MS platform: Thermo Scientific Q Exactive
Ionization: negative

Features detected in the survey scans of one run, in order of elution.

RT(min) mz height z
12.18 86.025 9.6e4 -
12.18 281.037 4.2e4 -
12.20 222.942 1.3e5 -
12.20 382.145 1.1e5 -
12.20 249.068 9.9e4 -
12.20 227.005 6.2e4 -
12.20 380.078 5.0e4 -
12.20 145.098 4.8e4 -
12.22 94.038 3.6e5 -
12.22 479.259 3.2e5 1
12.22 148.997 1.9e5 -
12.22 222.057 1.6e5 -
12.22 402.107 1.1e5 -
12.22 185.112 8.9e4 -
12.22 219.175 8.3e4 -
12.22 91.003 6.5e4 -
12.22 267.000 5.9e4 -
12.22 210.076 5.6e4 -
12.22 261.083 5.5e4 -
12.22 219.945 5.4e4 -
12.22 92.023 5.0e4 -
12.25 196.061 3.5e5 -
12.25 225.054 2.2e5 -
12.25 365.146 1.9e5 -
12.25 129.092 1.5e5 -
12.25 246.065 8.0e4 -
12.25 212.835 6.4e4 -
12.25 267.067 6.1e4 -
12.27 72.993 4.8e5 -
12.27 110.045 4.2e5 -
12.27 77.015 2.7e5 -
12.27 119.035 2.5e5 -
12.27 183.994 2.1e5 -
12.27 156.066 1.4e5 -
12.27 402.161 7.8e4 -
12.27 128.004 5.8e4 -
12.29 123.005 4.8e5 -
12.29 259.076 4.7e5 -
12.29 118.082 3.9e5 -
12.29 123.092 3.6e5 -
